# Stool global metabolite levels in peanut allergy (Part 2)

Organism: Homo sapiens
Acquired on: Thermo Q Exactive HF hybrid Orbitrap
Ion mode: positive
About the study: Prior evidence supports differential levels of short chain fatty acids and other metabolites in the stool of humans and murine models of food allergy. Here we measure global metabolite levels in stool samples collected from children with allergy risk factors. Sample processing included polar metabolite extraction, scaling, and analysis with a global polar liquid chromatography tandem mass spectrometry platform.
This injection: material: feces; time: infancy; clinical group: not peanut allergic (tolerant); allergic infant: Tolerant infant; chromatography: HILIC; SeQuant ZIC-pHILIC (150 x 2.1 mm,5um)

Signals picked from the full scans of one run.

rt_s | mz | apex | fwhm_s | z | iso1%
612 | 292.138 | 1.5e5 | 16 | - | -
612 | 342.141 | 1.5e5 | 16 | - | -
612 | 158.082 | 1.4e5 | 15 | - | -
612 | 277.104 | 1.4e5 | 13 | - | -
612 | 318.168 | 1.3e5 | 9 | - | -
612 | 261.109 | 1.3e5 | 7 | - | -
614 | 311.137 | 1.6e5 | 8 | - | -
614 | 226.068 | 1.6e5 | 16 | - | -
614 | 204.033 | 1.4e5 | 10 | - | -
615 | 218.049 | 2.9e5 | 14 | - | -
615 | 141.038 | 2.0e5 | 7 | - | -
615 | 216.088 | 1.4e5 | 7 | - | -
615 | 194.103 | 1.4e5 | 14 | - | -
616 | 459.206 | 5.0e5 | 14 | - | -
616 | 130.050 | 3.7e5 | 17 | - | -
616 | 192.124 | 3.5e5 | 16 | - | -
616 | 246.182 | 2.9e5 | 15 | 1 | 18
616 | 226.070 | 2.2e5 | 14 | - | -
616 | 239.149 | 2.2e5 | 17 | - | -
616 | 201.627 | 2.2e5 | 14 | - | -
616 | 277.102 | 1.3e5 | 16 | - | -
616 | 261.107 | 1.2e5 | 20 | - | -
618 | 213.099 | 3.5e5 | 37 | - | -
618 | 239.151 | 2.9e5 | 14 | - | -
618 | 246.180 | 2.6e5 | 22 | 1 | 20
618 | 218.048 | 2.4e5 | 16 | - | -
618 | 229.119 | 1.4e5 | 35 | - | -
618 | 199.108 | 1.3e5 | 15 | - | -
618 | 379.133 | 1.2e5 | 27 | - | -
619 | 258.219 | 5.0e5 | 24 | - | -
619 | 229.118 | 1.2e5 | 25 | - | -
620 | 258.096 | 5.3e5 | 17 | 1 | 9
620 | 258.217 | 3.9e5 | 26 | - | -
620 | 123.041 | 3.0e5 | 19 | - | -
620 | 135.056 | 2.0e5 | 19 | - | -
620 | 95.061 | 1.5e5 | 20 | - | -
620 | 374.173 | 1.2e5 | 24 | - | -
622 | 258.098 | 6.4e5 | 17 | 1 | 8
622 | 147.077 | 5.9e5 | 14 | - | -
622 | 247.128 | 5.2e5 | 17 | 1 | 10
622 | 374.146 | 4.6e5 | 16 | 1 | 23
622 | 243.146 | 2.4e5 | 11 | - | -
622 | 271.091 | 1.3e5 | 23 | - | -
622 | 444.243 | 1.1e5 | 21 | - | -
623 | 247.130 | 7.2e5 | 14 | 1 | 8
623 | 244.094 | 6.0e5 | 10 | 1 | 10
623 | 171.113 | 4.0e5 | 16 | - | -
623 | 118.087 | 3.7e5 | 26 | - | -
623 | 218.103 | 2.1e5 | 29 | 1 | 20
623 | 214.090 | 1.8e5 | 73 | - | -
623 | 259.091 | 1.8e5 | 29 | - | -
623 | 216.086 | 1.6e5 | 41 | - | -
623 | 625.256 | 1.6e5 | 16 | - | -
623 | 733.264 | 1.6e5 | 17 | 1 | 40
625 | 374.143 | 4.4e5 | 18 | 1 | 24
625 | 139.018 | 3.9e5 | 39 | - | -
625 | 243.145 | 2.6e5 | 16 | - | -
625 | 318.128 | 2.2e5 | 21 | - | -
625 | 625.261 | 1.6e5 | 22 | - | -
626 | 244.092 | 4.3e5 | 13 | 1 | 14
626 | 248.114 | 3.0e5 | 18 | - | -
626 | 310.115 | 2.3e5 | 13 | - | -
626 | 318.131 | 2.3e5 | 22 | - | -
626 | 248.112 | 2.1e5 | 32 | - | -
626 | 231.135 | 1.6e5 | 15 | - | -
626 | 200.093 | 1.6e5 | 13 | - | -
626 | 177.088 | 1.3e5 | 10 | - | -
626 | 309.118 | 1.3e5 | 17 | - | -
628 | 320.147 | 4.1e5 | 21 | - | -
628 | 310.112 | 2.3e5 | 17 | - | -
629 | 162.077 | 5.5e5 | 33 | - | -
629 | 309.121 | 1.4e5 | 22 | - | -
629 | 157.098 | 1.3e5 | 8 | - | -
631 | 320.144 | 4.7e5 | 19 | 1 | 17
631 | 238.093 | 3.1e5 | 15 | - | -
633 | 144.983 | 3.3e5 | 20 | - | -
633 | 139.087 | 2.1e5 | 14 | - | -
633 | 157.098 | 1.7e5 | 7 | - | -
633 | 133.098 | 1.5e5 | 16 | - | -
633 | 279.063 | 1.4e5 | 19 | - | -
634 | 231.146 | 3.6e5 | 15 | - | -
634 | 104.052 | 1.5e5 | 8 | - | -
634 | 288.126 | 1.2e5 | 15 | - | -
636 | 187.072 | 4.7e5 | 14 | - | -
636 | 238.093 | 2.7e5 | 12 | - | -
636 | 228.099 | 2.1e5 | 26 | - | -
636 | 352.160 | 1.7e5 | 17 | - | -
636 | 342.164 | 1.4e5 | 22 | - | -
637 | 258.108 | 1.8e5 | 26 | - | -
637 | 347.199 | 1.6e5 | 15 | - | -
637 | 216.088 | 1.5e5 | 22 | - | -
637 | 220.082 | 1.5e5 | 25 | - | -
637 | 261.143 | 1.4e5 | 18 | - | -
637 | 218.104 | 1.3e5 | 10 | - | -
637 | 176.134 | 1.2e5 | 18 | - | -
637 | 117.092 | 1.2e5 | 27 | - | -
639 | 86.061 | 6.4e5 | 13 | - | -
639 | 298.104 | 5.2e5 | 16 | 1 | 16
640 | 298.102 | 5.1e5 | 16 | 1 | 16
640 | 239.140 | 3.5e5 | 15 | - | -
640 | 164.067 | 3.2e5 | 69 | - | -
640 | 327.131 | 2.9e5 | 17 | - | -
640 | 224.112 | 2.7e5 | 15 | - | -
640 | 258.110 | 2.3e5 | 18 | - | -
640 | 104.052 | 2.0e5 | 12 | - | -
640 | 205.083 | 1.4e5 | 14 | - | -
640 | 387.177 | 1.2e5 | 14 | - | -
641 | 270.098 | 6.2e5 | 13 | 1 | 12
641 | 173.093 | 4.2e5 | 16 | - | -
641 | 174.088 | 3.4e5 | 14 | - | -
641 | 245.114 | 3.1e5 | 65 | - | -
641 | 327.129 | 2.9e5 | 14 | - | -
641 | 163.133 | 1.8e5 | 46 | - | -
641 | 130.087 | 1.4e5 | 14 | - | -
641 | 387.182 | 1.3e5 | 14 | - | -
643 | 270.096 | 6.8e5 | 14 | 1 | 11
643 | 254.076 | 3.8e5 | 17 | - | -
643 | 274.188 | 3.6e5 | 15 | - | -
643 | 206.103 | 3.4e5 | 22 | - | -
643 | 135.056 | 3.1e5 | 14 | - | -
643 | 234.097 | 2.9e5 | 28 | 1 | 21
643 | 187.108 | 2.8e5 | 13 | - | -
643 | 140.071 | 1.8e5 | 15 | - | -
643 | 158.082 | 1.5e5 | 15 | - | -
643 | 262.070 | 1.5e5 | 13 | - | -
643 | 103.124 | 1.3e5 | 29 | - | -
643 | 190.144 | 1.2e5 | 18 | - | -
643 | 249.107 | 1.2e5 | 15 | - | -
643 | 247.091 | 1.1e5 | 23 | - | -
644 | 162.113 | 5.1e5 | 12 | - | -
644 | 112.040 | 4.9e5 | 16 | - | -
644 | 274.186 | 3.7e5 | 15 | 1 | 12
644 | 259.130 | 3.6e5 | 15 | - | -
644 | 253.119 | 3.2e5 | 12 | 1 | 17
644 | 247.094 | 1.6e5 | 18 | - | -
644 | 241.129 | 1.5e5 | 15 | - | -
644 | 121.065 | 1.5e5 | 18 | - | -
644 | 122.024 | 1.4e5 | 18 | - | -
644 | 186.077 | 1.3e5 | 22 | - | -
646 | 254.078 | 5.0e5 | 16 | - | -
646 | 173.129 | 4.2e5 | 18 | - | -
646 | 253.118 | 3.4e5 | 14 | 1 | 25
646 | 259.128 | 3.1e5 | 17 | - | -
646 | 202.108 | 3.0e5 | 29 | - | -
646 | 236.113 | 3.0e5 | 23 | 1 | 13
646 | 240.156 | 2.9e5 | 13 | - | -
646 | 234.078 | 1.9e5 | 42 | - | -
646 | 251.131 | 1.4e5 | 16 | - | -
647 | 213.099 | 3.6e5 | 24 | - | -
647 | 133.061 | 3.5e5 | 15 | - | -
647 | 150.059 | 2.7e5 | 12 | - | -
647 | 204.143 | 1.6e5 | 17 | - | -
647 | 273.126 | 1.5e5 | 18 | - | -
647 | 274.105 | 1.3e5 | 13 | - | -
647 | 274.102 | 1.2e5 | 17 | - | -
649 | 224.113 | 3.8e5 | 23 | - | -
649 | 175.072 | 1.4e5 | 18 | - | -
649 | 187.108 | 1.2e5 | 8 | - | -
649 | 171.150 | 1.2e5 | 14 | - | -
650 | 222.098 | 7.7e5 | 14 | 1 | 7
650 | 208.082 | 5.3e5 | 16 | - | -
650 | 203.053 | 3.7e5 | 19 | - | -
650 | 123.041 | 3.0e5 | 41 | - | -
650 | 158.118 | 2.5e5 | 26 | - | -
650 | 112.040 | 2.2e5 | 4 | - | -
650 | 194.103 | 2.0e5 | 18 | - | -
650 | 308.120 | 1.8e5 | 16 | - | -
650 | 133.098 | 1.7e5 | 37 | - | -
650 | 407.168 | 1.3e5 | 18 | - | -
651 | 212.102 | 3.2e5 | 8 | - | -
651 | 236.114 | 2.6e5 | 15 | 1 | 15
651 | 190.071 | 2.0e5 | 20 | - | -
651 | 308.123 | 1.6e5 | 19 | - | -
651 | 274.091 | 1.4e5 | 25 | - | -
653 | 198.098 | 6.6e5 | 17 | - | -
653 | 288.120 | 4.3e5 | 20 | 1 | 12
653 | 273.157 | 4.0e5 | 17 | 1 | 14
653 | 287.142 | 3.3e5 | 16 | 1 | 20
653 | 196.064 | 1.5e5 | 12 | - | -
653 | 277.102 | 1.3e5 | 27 | - | -
653 | 246.099 | 1.2e5 | 18 | - | -
654 | 264.108 | 7.2e5 | 20 | 1 | 10
654 | 74.061 | 4.6e5 | 13 | - | -
654 | 288.118 | 4.0e5 | 23 | 1 | 13
654 | 273.155 | 3.4e5 | 28 | - | -
654 | 162.600 | 2.2e5 | 13 | - | -
654 | 224.114 | 1.9e5 | 8 | - | -
654 | 175.108 | 1.9e5 | 11 | - | -
654 | 202.071 | 1.7e5 | 12 | - | -
654 | 246.183 | 1.5e5 | 23 | - | -
654 | 277.105 | 1.4e5 | 20 | - | -
654 | 219.134 | 1.3e5 | 9 | - | -
654 | 252.073 | 1.2e5 | 12 | - | -
655 | 196.065 | 2.0e5 | 8 | - | -
655 | 407.164 | 1.4e5 | 20 | - | -
655 | 78.068 | 1.3e5 | 9 | - | -
658 | 118.080 | 4.1e5 | 13 | - | -
658 | 266.122 | 3.4e5 | 14 | 1 | 18
658 | 107.066 | 3.4e5 | 12 | - | -
658 | 234.098 | 3.1e5 | 20 | - | -
658 | 276.118 | 1.6e5 | 33 | - | -
658 | 162.600 | 1.6e5 | 10 | 2 | 32
658 | 223.109 | 1.3e5 | 16 | - | -
659 | 110.072 | 6.1e5 | 13 | - | -
659 | 272.125 | 4.3e5 | 9 | - | -
659 | 164.086 | 4.1e5 | 10 | - | -
659 | 266.125 | 3.5e5 | 17 | 1 | 18
659 | 219.135 | 2.4e5 | 12 | - | -
659 | 202.072 | 2.1e5 | 12 | - | -
659 | 202.108 | 1.7e5 | 17 | - | -
659 | 238.072 | 1.5e5 | 11 | - | -
659 | 355.196 | 1.5e5 | 24 | - | -
659 | 194.103 | 1.5e5 | 12 | - | -
659 | 179.075 | 1.3e5 | 18 | - | -
659 | 185.166 | 1.2e5 | 31 | - | -
661 | 231.099 | 4.6e5 | 24 | 1 | 13
661 | 217.083 | 3.1e5 | 13 | - | -
661 | 172.061 | 1.5e5 | 18 | - | -
661 | 359.162 | 1.4e5 | 12 | - | -
661 | 458.112 | 1.4e5 | 13 | - | -
661 | 238.070 | 1.3e5 | 20 | - | -
662 | 118.087 | 4.7e5 | 26 | - | -
662 | 141.066 | 3.3e5 | 5 | - | -
662 | 227.104 | 2.6e5 | 5 | - | -
662 | 227.102 | 2.5e5 | 22 | - | -
662 | 217.081 | 2.2e5 | 20 | - | -
662 | 258.111 | 1.6e5 | 14 | - | -
662 | 130.086 | 1.5e5 | 8 | - | -
662 | 235.120 | 1.3e5 | 5 | - | -
662 | 229.081 | 1.2e5 | 14 | - | -
663 | 264.109 | 4.7e5 | 6 | 1 | 15
663 | 231.144 | 2.8e5 | 16 | - | -
663 | 134.089 | 2.0e5 | 14 | - | -
663 | 113.108 | 1.6e5 | 20 | - | -
663 | 355.211 | 1.6e5 | 34 | - | -
663 | 221.084 | 1.5e5 | 15 | - | -
663 | 227.073 | 1.5e5 | 12 | - | -
664 | 110.061 | 6.0e5 | 16 | - | -
664 | 192.087 | 5.6e5 | 16 | - | -
664 | 146.113 | 4.4e5 | 8 | 1 | 7
664 | 305.136 | 3.6e5 | 18 | - | -
664 | 305.133 | 3.6e5 | 13 | - | -
664 | 231.146 | 3.4e5 | 14 | - | -
664 | 138.600 | 2.6e5 | 14 | - | -
664 | 143.091 | 1.7e5 | 27 | - | -
664 | 276.120 | 1.6e5 | 36 | - | -
664 | 307.112 | 1.4e5 | 16 | - | -
664 | 186.074 | 1.3e5 | 21 | - | -
664 | 174.106 | 1.3e5 | 13 | - | -
664 | 102.092 | 1.3e5 | 25 | - | -
666 | 129.055 | 5.7e5 | 8 | - | -
666 | 231.097 | 4.6e5 | 20 | 1 | 13
666 | 215.121 | 4.1e5 | 16 | - | -
666 | 139.018 | 4.0e5 | 25 | - | -
666 | 144.983 | 3.9e5 | 53 | - | -
666 | 307.115 | 1.6e5 | 16 | - | -
666 | 242.062 | 1.6e5 | 16 | - | -
666 | 307.148 | 1.4e5 | 19 | - | -
666 | 177.096 | 1.4e5 | 19 | - | -
666 | 142.575 | 1.3e5 | 42 | - | -
666 | 149.024 | 1.3e5 | 16 | - | -
666 | 277.194 | 1.3e5 | 13 | - | -
666 | 159.077 | 1.2e5 | 8 | - | -
666 | 271.128 | 1.2e5 | 16 | - | -
666 | 229.083 | 1.2e5 | 14 | - | -
666 | 174.077 | 1.2e5 | 12 | - | -
667 | 111.045 | 5.5e5 | 17 | - | -
667 | 90.040 | 3.9e5 | 5 | - | -
667 | 123.041 | 2.3e5 | 17 | - | -
667 | 173.093 | 2.1e5 | 10 | 2 | 27
667 | 144.066 | 1.4e5 | 19 | - | -
668 | 198.043 | 3.1e5 | 15 | - | -
668 | 242.065 | 1.2e5 | 19 | - | -
669 | 90.071 | 3.9e5 | 7 | - | -
669 | 198.044 | 3.5e5 | 17 | - | -
669 | 192.123 | 2.0e5 | 16 | - | -
669 | 80.037 | 1.6e5 | 10 | - | -
669 | 187.071 | 1.3e5 | 7 | - | -
669 | 297.110 | 1.2e5 | 15 | - | -
671 | 165.095 | 3.5e5 | 6 | - | -
671 | 83.050 | 2.2e5 | 20 | - | -
671 | 147.079 | 1.9e5 | 12 | - | -
671 | 210.077 | 1.7e5 | 16 | - | -
671 | 171.150 | 1.5e5 | 19 | - | -
671 | 253.112 | 1.3e5 | 26 | - | -
672 | 259.091 | 6.1e5 | 18 | 1 | 10
672 | 146.113 | 5.5e5 | 19 | - | -
672 | 146.049 | 4.4e5 | 13 | - | -
672 | 215.122 | 3.0e5 | 33 | - | -
672 | 186.075 | 2.3e5 | 9 | - | -
672 | 81.034 | 2.2e5 | 15 | - | -
672 | 347.205 | 1.8e5 | 24 | - | -
672 | 144.077 | 1.1e5 | 8 | - | -
674 | 90.071 | 5.4e5 | 8 | - | -
674 | 251.110 | 3.4e5 | 12 | - | -
674 | 146.117 | 3.3e5 | 8 | - | -
674 | 317.191 | 3.3e5 | 19 | - | -
674 | 203.102 | 2.5e5 | 7 | - | -
674 | 274.102 | 2.2e5 | 30 | - | -
674 | 131.082 | 2.1e5 | 16 | - | -
674 | 91.053 | 1.9e5 | 15 | - | -
674 | 103.124 | 1.5e5 | 15 | - | -
674 | 297.107 | 1.5e5 | 15 | - | -
675 | 134.082 | 3.4e5 | 19 | - | -
675 | 317.195 | 3.1e5 | 15 | 1 | 16
675 | 274.104 | 2.4e5 | 16 | - | -
675 | 347.202 | 1.8e5 | 28 | - | -
675 | 102.092 | 1.4e5 | 17 | - | -
675 | 457.250 | 1.3e5 | 12 | - | -
675 | 159.101 | 1.2e5 | 15 | - | -
677 | 259.094 | 5.3e5 | 20 | 1 | 12
677 | 251.113 | 4.4e5 | 10 | - | -
677 | 90.041 | 4.2e5 | 7 | - | -
677 | 259.141 | 3.2e5 | 13 | - | -
677 | 164.067 | 2.3e5 | 10 | - | -
677 | 163.133 | 1.7e5 | 18 | - | -
677 | 180.087 | 1.6e5 | 13 | - | -
677 | 106.087 | 1.4e5 | 21 | - | -
677 | 236.183 | 1.3e5 | 8 | - | -
678 | 230.132 | 4.9e5 | 13 | - | -
678 | 203.053 | 4.4e5 | 12 | - | -
678 | 203.103 | 3.8e5 | 18 | - | -
678 | 146.050 | 3.5e5 | 6 | - | -
678 | 198.098 | 3.2e5 | 20 | - | -
678 | 259.139 | 3.2e5 | 13 | - | -
678 | 239.138 | 3.0e5 | 12 | 1 | 17
678 | 192.087 | 2.2e5 | 28 | - | -
678 | 475.180 | 1.7e5 | 16 | 1 | 37
678 | 88.076 | 1.5e5 | 41 | - | -
679 | 90.071 | 4.3e5 | 12 | - | -
679 | 123.041 | 3.3e5 | 26 | - | -
679 | 215.069 | 2.5e5 | 13 | - | -
679 | 86.097 | 1.8e5 | 58 | - | -
679 | 475.185 | 1.6e5 | 16 | 1 | 39
679 | 591.249 | 1.3e5 | 41 | - | -
679 | 190.108 | 1.2e5 | 15 | - | -
680 | 400.148 | 6.0e5 | 16 | 1 | 16
680 | 144.066 | 1.3e5 | 19 | - | -
680 | 261.146 | 1.1e5 | 24 | - | -
681 | 84.045 | 5.8e5 | 5 | - | -
681 | 215.071 | 2.8e5 | 12 | - | -
681 | 146.113 | 2.8e5 | 12 | - | -
681 | 279.117 | 2.6e5 | 12 | - | -
681 | 245.206 | 1.7e5 | 30 | - | -
681 | 313.116 | 1.7e5 | 15 | - | -
681 | 127.021 | 1.3e5 | 5 | - | -
683 | 252.109 | 7.5e5 | 10 | - | -
683 | 400.144 | 6.8e5 | 14 | 1 | 14
683 | 127.026 | 3.8e5 | 7 | - | -
683 | 220.082 | 3.2e5 | 16 | - | -
683 | 239.140 | 3.2e5 | 18 | 1 | 16
683 | 132.102 | 2.3e5 | 21 | - | -
683 | 218.132 | 2.3e5 | 19 | - | -
683 | 169.098 | 2.1e5 | 60 | - | -
683 | 204.087 | 1.6e5 | 24 | - | -
684 | 268.101 | 4.8e5 | 21 | 1 | 16
684 | 229.119 | 3.1e5 | 14 | - | -
684 | 248.112 | 2.7e5 | 13 | 1 | 16
684 | 279.120 | 2.7e5 | 12 | - | -
684 | 127.022 | 2.2e5 | 9 | - | -
684 | 399.149 | 2.2e5 | 26 | - | -
684 | 106.087 | 2.0e5 | 19 | - | -
684 | 313.112 | 1.9e5 | 15 | - | -
684 | 133.098 | 1.8e5 | 20 | - | -
684 | 165.096 | 1.6e5 | 10 | - | -
684 | 401.147 | 1.4e5 | 7 | - | -
684 | 412.169 | 1.4e5 | 17 | - | -
684 | 287.173 | 1.2e5 | 12 | - | -
684 | 381.142 | 1.2e5 | 12 | - | -
686 | 302.133 | 4.7e5 | 19 | 1 | 15
686 | 302.136 | 4.6e5 | 18 | 1 | 15
686 | 255.096 | 3.4e5 | 11 | 1 | 7
686 | 171.077 | 2.6e5 | 16 | - | -
686 | 256.094 | 2.2e5 | 14 | - | -
686 | 229.118 | 2.0e5 | 13 | - | -
686 | 399.153 | 1.6e5 | 26 | - | -
686 | 146.981 | 1.6e5 | 57 | - | -
686 | 155.155 | 1.2e5 | 13 | - | -
686 | 287.170 | 1.2e5 | 18 | - | -
689 | 251.036 | 7.3e5 | 13 | 1 | 3
689 | 215.122 | 3.6e5 | 17 | - | -
689 | 130.087 | 2.8e5 | 11 | - | -
689 | 214.082 | 2.6e5 | 10 | - | -
689 | 140.035 | 2.6e5 | 16 | - | -
689 | 255.099 | 2.2e5 | 14 | - | -
689 | 128.071 | 2.0e5 | 16 | - | -
689 | 160.134 | 1.9e5 | 11 | - | -
689 | 205.616 | 1.5e5 | 18 | - | -
689 | 190.023 | 1.4e5 | 15 | - | -
689 | 110.028 | 1.4e5 | 16 | - | -
689 | 192.076 | 1.3e5 | 11 | - | -
690 | 130.087 | 5.1e5 | 19 | - | -
690 | 268.104 | 4.7e5 | 26 | - | -
690 | 227.128 | 3.7e5 | 7 | - | -
690 | 84.081 | 3.6e5 | 7 | - | -
690 | 126.048 | 3.2e5 | 16 | - | -
690 | 125.996 | 2.9e5 | 14 | - | -
690 | 267.099 | 2.8e5 | 19 | - | -
690 | 256.091 | 2.4e5 | 16 | - | -
690 | 214.072 | 1.6e5 | 37 | - | -
